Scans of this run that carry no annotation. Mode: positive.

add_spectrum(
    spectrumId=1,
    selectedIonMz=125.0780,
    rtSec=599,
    mz_array=[83.0593, 84.9617, 85.0169],
    intensity_array=[38, 100, 14]
)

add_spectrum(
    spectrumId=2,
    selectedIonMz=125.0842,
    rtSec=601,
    mz_array=[84.0564, 116.9733],
    intensity_array=[100, 93]
)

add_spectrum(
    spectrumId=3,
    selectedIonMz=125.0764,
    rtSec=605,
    mz_array=[80.0501, 84.9577, 115.9639, 116.9748, 118.9664, 125.0743],
    intensity_array=[12, 33, 29, 16, 10, 100]
)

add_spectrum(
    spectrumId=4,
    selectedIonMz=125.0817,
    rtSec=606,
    mz_array=[80.0490, 108.0756, 125.0806],
    intensity_array=[36, 48, 100]
)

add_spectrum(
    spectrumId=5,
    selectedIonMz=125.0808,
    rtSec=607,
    mz_array=[80.0485, 83.0594, 84.0573, 84.9572, 105.0250, 125.0823],
    intensity_array=[12, 11, 13, 13, 11, 100]
)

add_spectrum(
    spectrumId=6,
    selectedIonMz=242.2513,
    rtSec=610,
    mz_array=[116.9512, 123.0770, 206.1287, 218.1460, 226.2173, 239.2424, 242.2500],
    intensity_array=[8, 12, 11, 20, 8, 16, 100]
)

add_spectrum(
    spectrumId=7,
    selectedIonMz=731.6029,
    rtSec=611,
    mz_array=[184.0754, 185.0805, 731.6080],
    intensity_array=[100, 4, 8]
)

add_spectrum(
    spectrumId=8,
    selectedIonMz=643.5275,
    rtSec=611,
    mz_array=[83.0879, 95.0860, 96.0900, 120.0673, 142.0521, 203.1723, 318.9232, 339.2298, 341.1498, 341.2838, 342.1909, 348.3006, 361.2633, 383.7420, 398.2386, 408.2018, 424.6871, 446.4028, 462.2559, 563.0435, 571.0428, 577.5135, 599.9829, 605.5449, 606.4958, 614.3701, 622.4505, 639.4407, 639.5341, 640.2846, 640.4059, 640.5468, 641.0099, 641.4276, 641.4652, 643.5259],
    intensity_array=[6, 7, 5, 7, 4, 11, 6, 9, 6, 5, 7, 7, 5, 4, 5, 7, 4, 4, 5, 4, 7, 5, 5, 4, 4, 5, 12, 7, 5, 4, 6, 6, 7, 4, 8, 100]
)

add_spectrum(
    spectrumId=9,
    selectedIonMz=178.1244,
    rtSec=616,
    mz_array=[119.0505, 131.0040, 143.0527, 148.9990, 162.1309, 178.1256],
    intensity_array=[9, 8, 10, 7, 7, 100]
)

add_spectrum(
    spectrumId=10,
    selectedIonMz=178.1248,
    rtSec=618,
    mz_array=[97.0770, 119.0521, 178.1236],
    intensity_array=[11, 25, 100]
)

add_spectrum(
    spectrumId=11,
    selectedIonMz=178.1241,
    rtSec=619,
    mz_array=[97.0644, 114.9560, 119.0501, 131.0013, 137.0266, 150.0675, 155.9310, 178.1268],
    intensity_array=[12, 10, 37, 7, 12, 7, 8, 100]
)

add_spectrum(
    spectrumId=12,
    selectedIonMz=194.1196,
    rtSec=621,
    mz_array=[111.0585, 114.9558, 120.0805, 135.0479, 137.0364, 151.1269, 178.1239, 194.1202],
    intensity_array=[9, 6, 6, 24, 8, 10, 7, 100]
)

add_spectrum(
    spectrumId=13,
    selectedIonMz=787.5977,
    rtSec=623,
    mz_array=[125.0016, 146.9852, 184.0757, 185.0788, 783.5726, 784.5718, 787.6086],
    intensity_array=[6, 5, 100, 7, 13, 10, 12]
)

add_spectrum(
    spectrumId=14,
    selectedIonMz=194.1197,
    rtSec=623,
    mz_array=[98.0623, 125.9633, 135.0409, 137.0478, 153.9341, 168.9823, 177.1033, 194.1197],
    intensity_array=[9, 6, 11, 7, 7, 7, 5, 100]
)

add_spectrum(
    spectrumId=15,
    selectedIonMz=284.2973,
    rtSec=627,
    mz_array=[80.9441, 114.0949, 130.1273, 175.0724, 188.8564, 216.9304, 247.2363, 261.8955, 279.9003, 284.2992],
    intensity_array=[4, 3, 3, 4, 3, 3, 3, 5, 3, 100]
)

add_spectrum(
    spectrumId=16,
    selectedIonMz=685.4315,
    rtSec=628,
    mz_array=[95.0876, 111.1178, 120.0828, 132.9967, 138.0533, 160.1204, 161.0787, 166.1300, 179.1486, 193.0245, 245.1713, 284.1453, 353.1629, 365.1039, 395.1638, 405.1593, 467.8013, 507.2997, 517.1434, 522.8818, 523.2814, 525.3947, 528.4698, 564.3977, 583.9091, 603.4599, 617.4926, 621.3749, 643.4277, 647.4265, 664.4843, 675.0349, 679.4370, 680.4865, 683.5532, 685.4383],
    intensity_array=[7, 6, 7, 5, 7, 7, 6, 8, 6, 5, 6, 5, 5, 5, 5, 5, 7, 5, 6, 6, 6, 6, 5, 5, 10, 5, 4, 7, 4, 5, 5, 6, 5, 4, 7, 100]
)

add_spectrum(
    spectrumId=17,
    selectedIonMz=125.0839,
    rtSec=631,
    mz_array=[74.9376, 80.0493, 102.9744, 116.9699, 125.0840],
    intensity_array=[21, 15, 15, 15, 100]
)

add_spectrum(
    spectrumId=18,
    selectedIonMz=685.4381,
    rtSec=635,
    mz_array=[142.0219, 189.1641, 215.1487, 217.1166, 235.2092, 259.0456, 282.2850, 290.0899, 313.2763, 331.2368, 348.9384, 399.2364, 405.1618, 405.3035, 414.2552, 417.2772, 438.3061, 487.4058, 488.3245, 518.7115, 547.4311, 569.3698, 582.3802, 602.3649, 603.4922, 617.5203, 621.4647, 628.3088, 628.4455, 636.4843, 640.4996, 682.5557, 683.0553, 683.4655, 683.5569, 685.4383],
    intensity_array=[4, 3, 5, 4, 3, 4, 4, 4, 3, 5, 4, 4, 3, 4, 3, 3, 3, 4, 3, 4, 4, 5, 4, 5, 3, 3, 3, 3, 3, 4, 3, 4, 5, 3, 9, 100]
)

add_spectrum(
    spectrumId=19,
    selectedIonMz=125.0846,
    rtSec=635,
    mz_array=[108.0453, 112.9558, 116.9720, 125.0860],
    intensity_array=[24, 18, 25, 100]
)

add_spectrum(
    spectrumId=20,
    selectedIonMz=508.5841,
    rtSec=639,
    mz_array=[151.1138, 155.0456, 161.0777, 177.0077, 193.0195, 215.1796, 219.0255, 226.9487, 239.1545, 247.0638, 257.2658, 284.3297, 339.2980, 339.8772, 340.2496, 341.0828, 354.1986, 378.0022, 405.9643, 418.3040, 454.7155, 464.3178, 506.1271, 506.3529, 506.4230, 508.5837],
    intensity_array=[4, 3, 3, 3, 3, 3, 4, 4, 3, 3, 2, 4, 8, 6, 4, 4, 4, 3, 5, 3, 4, 4, 2, 4, 2, 100]
)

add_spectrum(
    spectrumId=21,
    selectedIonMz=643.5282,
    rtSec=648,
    mz_array=[89.0544, 142.0272, 166.1753, 205.0501, 264.2730, 266.2784, 306.2146, 306.8867, 312.2671, 333.1857, 340.2195, 350.2850, 358.2116, 374.2306, 385.3360, 482.3854, 522.4407, 540.8542, 563.7012, 573.2440, 578.5958, 607.2089, 622.4766, 622.6150, 625.4545, 640.4729, 640.5338, 641.3026, 643.5266],
    intensity_array=[4, 8, 12, 7, 7, 7, 6, 7, 9, 6, 8, 4, 7, 7, 11, 8, 7, 7, 4, 6, 7, 4, 8, 7, 5, 24, 16, 9, 100]
)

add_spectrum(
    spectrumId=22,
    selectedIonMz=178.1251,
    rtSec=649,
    mz_array=[91.0540, 119.0498, 131.0076, 153.9314, 178.1264],
    intensity_array=[12, 28, 8, 4, 100]
)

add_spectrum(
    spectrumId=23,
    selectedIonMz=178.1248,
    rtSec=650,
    mz_array=[119.0510, 120.0529, 121.0646, 149.1126, 150.1017, 160.0858, 178.1258],
    intensity_array=[8, 9, 11, 4, 4, 4, 100]
)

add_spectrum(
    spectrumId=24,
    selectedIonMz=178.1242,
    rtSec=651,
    mz_array=[105.0274, 119.0489, 137.0854, 137.9318, 140.9021, 153.9391, 178.1257],
    intensity_array=[9, 21, 8, 13, 12, 7, 100]
)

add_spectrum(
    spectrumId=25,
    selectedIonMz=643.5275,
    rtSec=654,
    mz_array=[80.9446, 83.0835, 95.0838, 121.1003, 139.1145, 200.9706, 207.1021, 215.1457, 227.2366, 256.9363, 262.2351, 264.2787, 308.2954, 321.2061, 339.2214, 339.2914, 340.2867, 363.2125, 374.2467, 415.2247, 435.8031, 436.2480, 475.3227, 478.3798, 488.2710, 542.4907, 569.2095, 578.5560, 599.1010, 623.4054, 626.5919, 640.4671, 641.4708, 641.5472, 641.6176, 643.5320],
    intensity_array=[3, 4, 3, 3, 4, 3, 4, 3, 4, 3, 4, 3, 3, 3, 2, 7, 4, 2, 2, 3, 3, 2, 4, 3, 4, 8, 3, 2, 3, 3, 3, 8, 2, 18, 5, 100]
)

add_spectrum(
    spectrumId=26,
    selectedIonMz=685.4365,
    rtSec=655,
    mz_array=[118.0841, 119.0875, 133.0891, 177.1250, 183.0576, 184.0777, 184.9567, 261.0504, 313.2780, 325.2248, 331.2618, 339.1712, 339.2919, 360.2494, 367.1654, 377.8029, 384.1501, 389.8589, 390.2723, 425.3094, 525.3562, 574.5137, 605.5793, 609.4235, 617.5085, 666.4759, 680.4711, 683.4021, 683.4744, 683.5585, 683.8291, 685.4361],
    intensity_array=[3, 3, 2, 2, 2, 3, 2, 2, 3, 3, 2, 2, 2, 2, 2, 3, 2, 2, 3, 2, 2, 2, 2, 2, 3, 2, 3, 2, 3, 11, 2, 100]
)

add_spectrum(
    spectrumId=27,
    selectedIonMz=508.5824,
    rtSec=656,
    mz_array=[131.0915, 214.2196, 251.0632, 256.2661, 270.3098, 276.0846, 284.3365, 328.1506, 337.2703, 339.2846, 344.2493, 369.3431, 448.0666, 452.2429, 460.2303, 460.2794, 478.3659, 494.3349, 505.1266, 505.2307, 505.6071, 505.7897, 506.3578, 508.5815],
    intensity_array=[1, 2, 1, 2, 2, 3, 2, 3, 2, 2, 3, 3, 1, 2, 2, 2, 3, 1, 1, 3, 2, 1, 1, 100]
)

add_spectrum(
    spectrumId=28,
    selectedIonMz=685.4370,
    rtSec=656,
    mz_array=[108.0876, 117.0967, 130.9998, 230.9982, 271.1212, 291.2258, 294.9901, 313.2756, 339.2924, 345.2295, 362.2297, 381.2787, 433.9869, 447.3200, 505.3473, 513.2233, 569.7049, 591.3712, 608.3228, 609.7302, 617.5220, 618.5315, 620.4164, 621.3971, 641.0155, 647.5527, 664.4565, 677.8260, 683.5532, 685.4344],
    intensity_array=[2, 2, 2, 2, 2, 3, 2, 2, 2, 2, 2, 3, 2, 2, 3, 2, 2, 2, 2, 3, 4, 2, 2, 2, 2, 2, 2, 2, 4, 100]
)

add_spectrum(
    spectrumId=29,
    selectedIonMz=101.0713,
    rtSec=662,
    mz_array=[98.0189, 101.0711],
    intensity_array=[15, 100]
)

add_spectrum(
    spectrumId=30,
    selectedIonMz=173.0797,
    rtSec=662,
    mz_array=[130.0650, 153.9577, 167.9700, 173.0792],
    intensity_array=[15, 17, 9, 100]
)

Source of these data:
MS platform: maXis
Sample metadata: run type: blank
Title: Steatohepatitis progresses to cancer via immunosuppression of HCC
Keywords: HCC, NAFLD, NASH
